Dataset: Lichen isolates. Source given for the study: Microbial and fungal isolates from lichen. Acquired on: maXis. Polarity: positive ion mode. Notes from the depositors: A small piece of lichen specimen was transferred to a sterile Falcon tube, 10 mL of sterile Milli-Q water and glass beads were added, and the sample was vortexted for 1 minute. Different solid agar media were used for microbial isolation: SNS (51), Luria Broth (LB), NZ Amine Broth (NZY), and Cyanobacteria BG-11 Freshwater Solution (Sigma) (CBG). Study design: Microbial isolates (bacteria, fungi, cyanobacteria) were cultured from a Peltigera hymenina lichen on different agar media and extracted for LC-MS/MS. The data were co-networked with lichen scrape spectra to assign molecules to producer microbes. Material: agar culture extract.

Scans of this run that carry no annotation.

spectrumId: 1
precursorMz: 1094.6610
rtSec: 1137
mz: [50.9714,220.9614,248.2470,322.1823,478.3907,576.4702,587.5453,597.1439,601.2023,650.2743,655.2986,679.4539,713.4996,849.6069,886.7748,1059.8231,1065.5588,1067.6780,1070.9257,1072.6869,1076.6793,1077.6829,1078.6597,1082.7540,1091.6372,1092.5938,1092.6715,1094.6672]
relInt: [10,8,8,9,8,8,8,9,8,8,9,9,9,8,10,9,8,10,10,10,20,14,11,11,8,11,12,100]

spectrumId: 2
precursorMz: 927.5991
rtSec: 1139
mz: [155.0485,212.1949,223.9716,239.1558,321.3111,355.0627,464.3167,469.9176,474.3548,492.3840,498.3011,499.3853,503.3612,509.3313,565.4412,597.3091,601.4427,792.1897,851.0344,886.2767,904.9202,913.7791,923.0004,923.6065,924.7670,924.8530,925.6411,927.5984]
relInt: [5,5,4,6,5,6,4,4,6,5,5,6,4,5,4,5,6,4,4,5,6,4,6,5,6,7,74,100]

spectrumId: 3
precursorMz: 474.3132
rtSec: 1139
mz: [133.0834,180.0980,232.1288,233.1549,247.1725,254.1395,287.1127,291.1944,322.2072,333.1852,353.3134,381.3424,405.2039,435.6563,442.4166,454.3606,459.3934,461.4348,471.3286,472.3009,474.3136]
relInt: [6,5,8,5,8,6,5,5,6,5,6,6,6,7,8,5,5,5,11,6,100]

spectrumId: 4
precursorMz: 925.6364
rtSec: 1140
mz: [243.2116,258.1599,355.0686,365.2350,379.2431,429.0870,448.3102,478.3824,491.4786,495.3161,497.3869,498.1774,499.4621,508.3801,565.9721,667.2554,674.2246,677.9702,793.1938,813.7350,880.8762,922.0161,922.1142,922.5892,922.9807,923.0217,923.8303,925.6429]
relInt: [7,7,7,7,9,6,6,9,6,6,6,6,6,7,8,7,6,7,8,7,6,38,7,6,13,12,6,100]

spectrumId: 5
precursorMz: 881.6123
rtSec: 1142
mz: [150.1262,169.0461,399.9080,417.2673,510.4990,544.6680,638.0081,707.5402,797.8059,843.6344,861.7502,878.7659,879.7091,879.7929,881.6113]
relInt: [9,6,7,8,6,7,6,6,6,6,6,9,5,6,100]

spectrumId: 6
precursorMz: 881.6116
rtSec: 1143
mz: [207.2083,279.2381,351.2619,445.4142,455.3214,521.4854,543.7533,575.5519,688.5988,708.1175,746.1019,747.8481,770.3972,818.4236,867.4155,879.8579,881.6142]
relInt: [6,7,5,6,5,5,6,6,6,5,6,10,6,6,6,7,100]

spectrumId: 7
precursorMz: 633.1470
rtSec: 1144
mz: [209.0060,288.2233,299.0655,321.3111,341.1598,355.0583,357.0706,362.0122,371.1235,373.1065,375.0872,382.2097,448.1074,462.3288,496.8138,524.9463,538.4021,543.4015,546.3517,588.3872,625.0744,629.5610,631.2951,631.4407,631.5406,633.1529]
relInt: [3,4,4,4,5,3,3,4,3,4,3,3,4,4,4,5,4,3,4,4,6,3,5,16,2,100]

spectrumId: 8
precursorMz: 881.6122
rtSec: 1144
mz: [113.1294,188.2195,303.2137,325.2727,346.2519,365.1812,443.3506,455.2996,484.3425,524.3673,599.6268,615.4825,869.8512,877.6245,879.5995,881.6213]
relInt: [7,8,10,9,9,10,7,11,7,9,9,10,8,8,10,100]

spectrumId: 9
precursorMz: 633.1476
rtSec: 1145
mz: [130.1560,175.1299,223.1294,237.0643,278.2849,300.0645,361.0510,371.0918,371.8870,373.8125,419.3685,447.3620,459.9397,460.3880,466.7818,489.7454,526.7126,529.8051,529.8372,563.4504,569.3526,581.4891,608.3043,620.5345,629.9257,630.5983,631.4413,633.1482]
relInt: [4,4,5,6,4,6,6,5,5,5,4,4,4,7,4,5,4,4,4,5,4,5,5,4,5,4,20,100]

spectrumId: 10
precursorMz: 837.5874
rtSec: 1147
mz: [117.0875,121.0958,211.1411,305.2901,305.7737,349.2662,369.2513,401.3274,409.2318,421.2419,421.3600,435.3120,439.3203,441.2916,455.3076,456.3318,554.3696,650.8434,654.0259,676.0190,721.5080,775.6509,777.4757,778.6916,834.8378,835.5914,835.7539,837.5931]
relInt: [5,4,4,4,4,4,4,5,4,5,5,6,5,4,4,4,3,5,4,3,4,4,4,5,4,8,7,100]

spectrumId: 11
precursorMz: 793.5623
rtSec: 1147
mz: [150.1243,257.0801,349.1881,349.2476,363.2748,374.3210,375.2612,381.2923,422.3538,455.2949,499.3864,547.8048,579.5140,597.2708,617.6924,690.5867,707.5845,708.6014,790.5655,791.5330,791.7233,793.5623]
relInt: [6,8,6,6,6,7,7,8,7,6,6,6,7,7,6,6,6,6,5,6,13,100]

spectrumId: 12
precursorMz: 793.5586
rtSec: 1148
mz: [186.1420,251.1343,304.1573,361.3047,363.1912,365.1663,374.1553,379.3049,382.2835,455.3372,479.4842,484.2641,546.8090,547.8093,552.9691,572.6013,578.2639,610.5059,615.7003,682.8307,684.3346,712.6283,727.4704,751.5720,789.4868,789.6098,791.7217,793.5620]
relInt: [2,3,2,2,2,3,3,3,3,3,2,3,3,2,3,2,2,2,3,2,2,3,2,2,2,3,6,100]

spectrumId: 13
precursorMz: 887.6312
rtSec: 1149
mz: [209.9803,221.0917,266.9901,316.1464,341.2704,355.0582,395.2755,407.0533,410.4577,431.2559,441.2951,454.3524,455.3131,456.3199,457.3228,458.3146,476.2905,500.4142,526.1513,597.4263,645.5225,883.7076,883.8174,884.7076,884.8060,885.4006,885.6966,887.6417]
relInt: [8,9,10,11,8,9,16,10,9,8,10,8,100,28,17,8,9,9,8,8,8,10,12,9,9,8,10,12]

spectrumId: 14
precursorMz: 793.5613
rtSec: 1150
mz: [143.0638,147.1250,156.9952,169.9872,181.0932,205.1938,243.1742,319.3200,327.1675,342.7317,380.2475,397.2714,409.3334,476.8163,505.3999,547.3391,620.4290,685.2722,747.9860,774.0661,782.9070,787.5921,789.4756,790.9304,791.5250,791.6634,791.7226,793.5628]
relInt: [2,3,2,2,2,3,2,2,3,3,2,2,3,2,2,3,3,2,2,2,3,2,2,3,3,2,4,100]

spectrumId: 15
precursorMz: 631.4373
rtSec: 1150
mz: [166.1221,205.1397,247.8334,355.2843,389.3091,417.3293,419.2832,478.3779,487.3174,508.2049,538.2225,547.4041,563.4750,563.6115,568.4415,571.3749,574.2886,577.4614,585.5378,586.4532,598.5020,600.6219,613.8201,628.3950,628.4719,629.3718,629.5733,631.4369]
relInt: [5,7,7,5,5,6,5,5,5,6,5,5,9,7,5,5,6,5,5,5,5,6,5,7,5,7,9,100]

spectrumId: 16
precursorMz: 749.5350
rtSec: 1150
mz: [50.9444,97.0252,206.8823,210.9964,215.1452,217.0968,229.1124,265.2596,273.2183,276.2071,285.1736,322.1682,335.2341,337.1646,349.1805,351.3112,398.2668,441.2915,458.1362,539.4084,549.4550,564.0269,618.3800,654.3668,665.4722,745.5248,747.5777,749.5390]
relInt: [7,6,5,5,5,6,5,6,5,5,5,5,7,5,6,5,6,5,6,12,5,5,6,6,7,7,6,100]

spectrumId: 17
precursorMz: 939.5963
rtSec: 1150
mz: [143.1447,177.1216,253.0807,301.7047,348.3888,352.1810,402.1251,421.1887,433.3499,441.3291,442.3081,455.2725,469.7454,480.4086,481.3470,493.2184,503.4018,506.4072,512.3683,643.4104,680.7935,865.8297,917.2548,919.9030,936.9323,937.7827,937.8336,939.5996]
relInt: [7,11,8,8,9,7,9,7,8,8,8,9,7,7,9,9,17,13,8,7,11,8,7,8,8,8,8,100]

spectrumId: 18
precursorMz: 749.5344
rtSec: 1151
mz: [124.0995,145.0489,173.1129,221.1272,236.0665,272.1665,298.1268,313.2600,327.2863,342.9380,365.2995,404.2913,419.2221,423.2663,445.3481,446.7984,447.7371,455.3315,470.3236,503.3214,505.4133,546.8035,557.7957,602.2914,607.5342,745.5958,747.5316,749.5403]
relInt: [3,3,3,3,2,2,2,2,3,2,2,2,2,2,2,2,3,2,3,3,3,2,2,2,2,2,3,100]

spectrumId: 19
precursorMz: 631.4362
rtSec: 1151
mz: [141.0899,146.1633,173.0762,226.9574,229.9839,233.2189,235.1499,265.1720,277.0943,278.9262,285.1669,294.9427,331.2229,373.0934,387.3597,409.2126,439.2868,441.2860,553.8306,563.4617,564.4671,579.3653,628.4180,628.4633,629.1271,629.3743,629.5519,631.4347]
relInt: [8,7,7,7,7,6,10,7,6,12,7,6,8,9,6,7,6,8,8,15,8,7,6,6,7,6,11,100]

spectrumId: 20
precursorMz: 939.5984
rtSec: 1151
mz: [98.1005,129.9881,217.1083,281.1578,334.2254,355.1530,363.3240,409.3173,413.2893,436.2717,441.3040,442.3051,455.3075,481.3598,505.4017,506.4056,507.3841,510.2125,577.3979,616.3475,618.7959,621.3930,685.7360,827.0004,937.5496,937.6241,937.9012,939.6002]
relInt: [10,9,7,10,9,8,7,9,7,8,8,7,11,7,21,7,7,9,9,8,7,8,9,9,10,7,7,100]

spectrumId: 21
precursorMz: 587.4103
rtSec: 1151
mz: [129.9859,173.0798,181.7795,185.0465,189.1575,263.1534,319.1173,369.4004,378.3171,423.2418,443.1834,445.3733,450.3225,490.0497,499.3817,506.0892,529.4024,541.4070,542.4141,567.2985,572.4442,584.8771,585.3019,585.3404,585.4447,585.4773,585.5558,587.4131]
relInt: [6,6,7,6,6,5,6,5,5,5,8,4,5,5,5,6,8,6,7,8,7,7,6,5,4,5,7,100]

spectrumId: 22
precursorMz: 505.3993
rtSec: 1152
mz: [145.0513,197.8115,249.1983,284.3095,384.9153,411.6522,421.3398,437.2243,437.9695,440.3220,441.3103,445.3187,453.3644,501.2560,501.4566,503.3371,503.3910,503.4518,503.7233,505.4006]
relInt: [8,11,7,9,8,12,9,8,10,11,7,8,8,10,9,7,12,7,9,100]

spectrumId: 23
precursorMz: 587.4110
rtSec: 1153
mz: [121.0695,173.0773,248.9312,255.2514,278.2020,339.1410,401.3152,417.1828,427.8319,442.2870,451.3070,485.1404,505.3103,521.6910,522.9147,531.5522,541.4688,543.4229,557.2128,564.5521,567.3078,584.3909,584.4738,584.5839,584.8876,585.4506,585.4894,587.4084]
relInt: [8,7,7,6,7,6,6,7,6,6,6,5,5,6,5,5,6,5,6,6,5,8,7,6,7,5,6,100]

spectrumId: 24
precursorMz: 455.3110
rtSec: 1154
mz: [85.9521,123.1193,142.0538,172.0070,173.0816,181.9460,300.1063,306.1671,315.1538,316.1484,326.2323,329.1543,333.1638,354.2123,380.2127,385.1497,387.0622,398.9937,407.8169,432.4721,437.4367,452.9373,453.2638,453.2999,453.3773,453.4179,453.7207,455.3137]
relInt: [3,4,4,5,4,4,4,5,6,5,3,3,3,4,3,4,3,4,4,3,3,4,3,5,4,4,3,100]

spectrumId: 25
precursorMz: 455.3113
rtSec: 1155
mz: [153.0579,173.0951,191.0653,197.1240,219.1021,301.1147,313.0144,329.1623,329.7440,339.7325,404.8369,418.9748,421.3410,432.8334,437.4628,452.8107,453.3371,453.4042,455.3151]
relInt: [5,3,3,3,5,4,4,4,4,3,4,3,3,4,3,5,3,5,100]

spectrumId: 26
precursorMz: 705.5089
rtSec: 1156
mz: [122.1014,146.1253,157.1054,159.0800,179.8797,183.1162,196.9033,199.0794,226.9389,235.1628,323.7429,337.2679,343.2339,380.3068,387.2707,425.3872,426.3525,514.3765,579.9132,600.0385,612.4862,651.4443,659.5263,689.6683,701.6179,703.4991,703.5135,705.5110]
relInt: [3,3,3,4,3,3,5,3,3,3,3,3,3,4,3,4,3,3,4,3,4,3,4,3,4,3,4,100]

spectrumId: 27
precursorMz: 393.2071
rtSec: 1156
mz: [69.9786,158.9620,221.0775,255.9236,302.8406,326.7293,347.7660,373.2940,380.3029,390.2980,391.1847,391.2405,391.2844,391.3161,391.3629,393.2113]
relInt: [5,5,6,5,6,6,6,7,6,10,6,5,5,6,6,100]

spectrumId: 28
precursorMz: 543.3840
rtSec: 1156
mz: [130.1292,173.0820,186.0583,217.1062,266.1623,271.0979,299.2462,321.1624,371.1747,384.1241,433.2351,439.1504,441.2914,442.3177,455.3088,471.3140,473.2778,483.3724,484.7781,517.4417,520.4024,538.8707,539.8737,540.0032,540.8917,541.1208,541.3408,543.3871]
relInt: [5,5,6,5,4,4,4,4,4,4,5,4,6,4,4,5,4,4,4,4,4,5,4,4,4,6,8,100]

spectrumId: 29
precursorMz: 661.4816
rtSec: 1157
mz: [118.1032,124.1220,131.0845,170.9700,173.0746,175.1225,183.0619,211.1849,244.1628,244.2250,249.2460,262.1412,273.0479,273.1959,281.1151,337.1764,344.0787,360.7496,455.3034,456.2732,490.3946,506.0188,535.2035,589.2101,599.5117,643.5735,658.6393,661.4847]
relInt: [3,4,3,3,3,3,3,3,4,3,3,3,3,3,3,3,3,3,3,3,3,3,3,3,3,3,3,100]

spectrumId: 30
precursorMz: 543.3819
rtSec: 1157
mz: [156.9657,189.0785,217.1061,255.1217,300.2551,344.1341,357.1935,362.2368,399.1024,405.1251,415.2510,436.1189,441.2879,443.1467,463.1738,474.3043,476.1961,498.3071,514.4485,526.7554,527.4409,536.7425,540.2955,540.4378,540.8234,541.1414,541.2571,543.3882]
relInt: [6,7,7,5,6,5,6,7,5,5,5,7,6,6,6,7,6,7,6,8,6,6,7,11,14,6,5,100]

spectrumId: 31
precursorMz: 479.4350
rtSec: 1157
mz: [100.1159,112.1011,118.0772,125.1130,160.1310,167.9953,171.1496,204.0896,226.1449,227.1539,251.2264,321.3272,355.9870,364.2853,384.2214,421.3576,422.3689,423.3714,441.3046,442.2998,449.3301,461.4245,462.4930,465.7990,476.4133,477.2739,477.4212,479.4394]
relInt: [9,10,8,10,8,7,8,7,8,8,9,20,8,9,9,9,10,12,13,7,8,47,8,8,8,12,12,100]

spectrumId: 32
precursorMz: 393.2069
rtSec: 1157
mz: [108.1370,149.0194,160.1889,179.0930,209.1852,254.2514,263.1605,264.7094,321.9296,339.9231,358.1797,359.4164,374.3140,390.2914,391.1973,391.2367,391.2675,391.3025,393.2122]
relInt: [5,4,5,6,5,5,7,5,4,5,4,4,4,10,7,4,4,7,100]

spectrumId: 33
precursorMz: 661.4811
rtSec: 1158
mz: [95.0842,107.0755,109.0327,135.0932,151.1502,186.1311,225.1947,259.1137,276.8956,317.9629,335.2195,337.2926,367.3109,372.1752,432.0292,433.8100,439.2243,455.3262,515.9202,523.8893,533.4315,559.4752,621.4129,643.5382,659.0850,659.5563,659.6022,661.4860]
relInt: [3,3,3,3,4,4,2,2,2,3,3,3,3,3,2,2,2,2,2,3,2,3,2,2,4,6,3,100]

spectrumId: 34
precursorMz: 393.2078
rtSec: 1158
mz: [122.0549,127.0347,131.9082,151.9710,158.9591,172.1166,183.0645,198.1028,206.0901,212.9525,221.1036,307.1569,317.1790,326.9300,362.7969,378.4642,391.3027,393.2086]
relInt: [5,5,7,6,4,5,5,5,7,5,5,5,5,5,7,7,6,100]

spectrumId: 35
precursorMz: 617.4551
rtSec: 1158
mz: [117.0346,173.0475,177.0872,184.8814,215.1131,219.9538,263.1244,263.8804,301.1449,313.1403,324.2543,334.1272,337.1537,352.2393,353.2576,357.0724,485.5707,499.3596,546.2126,547.4181,550.0291,582.4595,598.9647,604.3056,614.3698,614.4247,615.5643,617.4595]
relInt: [5,7,6,5,6,5,6,5,5,5,5,6,6,5,6,5,6,5,5,5,6,6,5,5,7,5,6,100]

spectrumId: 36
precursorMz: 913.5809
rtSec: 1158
mz: [107.9630,116.9657,174.1147,199.0676,232.9879,343.9857,352.0951,403.9192,413.2530,417.2277,452.3691,455.3130,456.3140,457.2834,479.3492,481.3004,482.3658,483.3535,498.2349,621.4774,755.7577,814.8536,902.0493,908.8050,911.5734,911.7354,911.8218,913.5846]
relInt: [9,11,11,9,9,9,9,9,10,9,9,22,16,9,12,11,19,9,13,9,9,10,9,9,12,10,14,100]

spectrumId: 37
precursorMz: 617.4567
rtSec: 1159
mz: [173.0727,180.1115,184.1000,205.1253,213.0860,217.0993,235.9777,267.1787,318.7262,334.2456,352.2490,353.2536,397.9648,418.3503,437.5321,477.4813,547.6134,555.4897,584.4881,590.0494,597.6887,602.4798,614.3720,614.5289,614.9446,615.5039,615.5636,617.4592]
relInt: [2,3,3,2,2,2,2,3,2,3,3,2,2,2,2,2,2,2,2,2,3,2,2,3,3,3,2,100]

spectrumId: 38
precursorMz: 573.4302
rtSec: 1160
mz: [109.0971,146.1176,173.0657,173.1521,217.1084,254.2475,260.0724,266.8405,272.0843,282.2435,335.2485,377.2917,402.8237,414.3054,421.2334,455.2563,471.2994,522.3276,529.3517,541.5520,562.7421,570.4931,570.8735,571.3159,571.3797,571.4166,571.4597,573.4316]
relInt: [7,8,6,6,6,6,6,6,8,7,7,6,8,6,10,7,6,7,6,9,7,6,7,7,15,8,13,100]

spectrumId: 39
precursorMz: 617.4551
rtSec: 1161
mz: [108.0890,205.1651,214.1243,217.1062,226.9511,243.1553,331.1646,338.2543,338.8805,340.3624,352.2404,396.9210,403.3109,450.0981,465.4796,501.3981,509.4794,569.3904,575.3760,576.8713,577.3427,584.3818,590.3827,614.3971,614.8702,615.4463,615.5582,617.4553]
relInt: [2,2,2,2,4,2,2,2,2,2,2,2,2,2,2,2,2,2,3,2,2,2,2,2,2,5,2,100]

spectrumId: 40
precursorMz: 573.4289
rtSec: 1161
mz: [129.9789,173.0734,227.8546,247.0816,247.2162,254.2442,283.2607,297.2610,314.2962,334.2287,352.2478,374.3397,375.2799,400.2270,427.3418,441.2868,446.0283,451.9411,463.3735,504.4333,525.2700,530.5198,537.3633,557.2593,570.4880,571.3863,571.4490,573.4285]
relInt: [6,6,7,5,7,4,5,6,5,5,7,4,5,5,5,5,6,5,5,4,5,5,4,5,4,7,4,100]

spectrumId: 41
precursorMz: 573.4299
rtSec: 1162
mz: [158.9639,221.1951,250.9859,267.9599,275.1559,289.9051,300.9995,306.2015,352.2404,355.2202,365.2687,372.4513,419.0587,437.3695,443.9962,448.3854,450.4234,467.3495,531.3546,541.4730,556.7708,558.0777,559.3333,569.3192,570.3430,571.4215,571.5035,573.4277]
relInt: [3,3,3,3,3,3,3,4,3,3,3,3,3,3,3,3,3,3,3,3,3,3,3,3,3,4,3,100]

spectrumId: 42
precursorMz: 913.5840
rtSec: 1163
mz: [191.0728,208.1322,226.9571,232.1560,248.0744,253.1188,300.2024,365.0861,417.2597,439.8706,455.3149,456.3249,459.2568,481.3647,482.3660,484.3863,522.3774,597.3235,655.2422,657.8789,870.8434,895.6038,898.0655,909.8102,911.5970,911.7590,911.8286,913.5873]
relInt: [10,9,13,9,11,9,8,10,10,9,23,9,9,38,10,14,9,9,10,9,9,9,9,9,12,16,15,100]

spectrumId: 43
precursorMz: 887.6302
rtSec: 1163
mz: [122.8344,251.1215,315.1613,355.2202,398.6796,436.7786,441.3031,455.2051,455.3116,456.0768,456.3127,457.3225,465.3809,469.3050,471.3208,501.4605,527.4528,619.4094,719.2953,720.5023,769.7465,783.6081,853.0735,884.5524,884.7257,885.6248,885.7041,885.7595]
relInt: [7,6,7,6,7,6,12,9,100,7,23,10,6,9,6,11,7,6,7,7,6,7,6,6,7,6,6,7]

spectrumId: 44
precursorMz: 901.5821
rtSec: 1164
mz: [97.0075,217.1066,315.1792,392.1967,433.3000,441.2968,442.3063,465.3721,469.2857,469.3121,470.3450,481.3657,482.3764,483.3801,535.4184,587.4318,613.5880,645.3372,664.5018,726.4612,728.0338,781.7487,897.6904,897.7737,898.5695,899.5572,899.8004,901.5769]
relInt: [12,13,10,11,9,33,11,9,9,25,11,10,20,9,9,14,9,9,9,12,9,9,17,10,12,20,13,100]

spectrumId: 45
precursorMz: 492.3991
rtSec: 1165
mz: [138.0542,153.8637,182.9568,195.1026,216.9766,236.9756,241.2135,254.2476,270.2556,337.1281,353.1678,355.0892,357.1513,357.2378,408.4520,408.7176,410.5021,443.6653,452.3691,454.2888,455.3155,474.2555,475.4048,477.4337,489.3518,490.2307,490.4186,492.3990]
relInt: [7,7,6,7,8,6,6,7,6,6,7,7,9,6,7,9,6,6,6,6,14,7,6,6,6,6,10,100]

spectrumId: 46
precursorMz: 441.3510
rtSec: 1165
mz: [55.0265,99.0709,188.9960,189.0206,215.0780,219.2105,227.2033,274.9284,283.2777,288.1445,294.0580,305.1579,366.9561,367.3566,373.1819,391.1058,394.1782,403.2634,418.3098,421.3546,421.3787,426.4581,438.2286,438.4133,439.2659,439.3541,439.4453,441.3527]
relInt: [5,9,6,6,5,8,7,5,5,7,6,6,5,7,6,6,5,6,7,8,11,8,12,7,6,6,5,100]

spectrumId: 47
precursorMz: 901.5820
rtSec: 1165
mz: [183.0699,197.0703,235.1225,296.1677,388.2808,391.2239,433.2960,441.2957,451.3071,455.3123,464.3643,469.2929,470.2619,471.2766,493.3971,530.3920,547.2830,560.4783,573.3017,598.3997,659.3575,783.5364,844.5096,852.8825,898.5532,899.4718,899.5757,901.5858]
relInt: [5,6,6,5,5,5,5,11,5,9,5,7,5,7,5,5,6,5,6,5,5,5,5,6,7,5,6,100]

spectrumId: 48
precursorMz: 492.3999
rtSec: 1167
mz: [177.9681,211.9144,219.1079,228.2191,253.1577,297.0734,335.3005,355.8294,357.1523,357.2424,368.3348,382.2032,410.2813,413.2580,417.3222,433.3717,444.2159,455.0836,455.3123,455.4063,468.5438,477.3435,477.4305,489.1525,489.3770,489.4431,490.7870,492.4008]
relInt: [6,4,4,7,5,5,4,6,5,13,8,7,5,5,5,5,6,6,9,5,5,5,7,5,7,7,5,100]

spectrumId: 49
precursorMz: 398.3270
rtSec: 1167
mz: [69.0592,94.0123,118.9787,144.0323,156.9857,174.0679,258.1221,269.8311,301.1318,302.6708,316.0783,329.2435,384.2800,395.2152,396.2644,396.4452,398.3300]
relInt: [26,21,20,16,19,15,20,20,35,19,18,17,15,26,21,22,100]

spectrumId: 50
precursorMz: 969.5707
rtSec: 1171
mz: [152.1872,181.0854,289.1675,293.1308,305.1613,306.1501,329.1799,413.2859,455.3008,471.3176,482.3745,507.2772,535.4218,537.4201,628.6189,645.3295,665.4952,686.3521,807.5604,897.5309,901.5879,902.5938,903.5942,904.5811,923.5659,924.5770,966.7361,967.6519]
relInt: [9,8,10,10,9,8,9,9,11,8,8,9,8,9,10,8,13,10,12,8,100,45,21,9,16,18,11,8]

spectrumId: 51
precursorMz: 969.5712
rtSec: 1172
mz: [146.1131,169.1996,181.0721,299.2557,305.1828,307.1924,311.2489,360.2355,385.2285,476.4001,484.3965,507.3761,549.4141,553.4036,571.3315,645.3099,645.3433,645.6704,652.4043,664.4778,809.5557,883.8277,901.5880,902.5861,903.5973,923.5640,965.7958,969.5687]
relInt: [7,7,7,7,7,9,7,10,7,8,7,7,7,7,7,13,17,7,7,7,9,9,100,56,18,13,8,22]
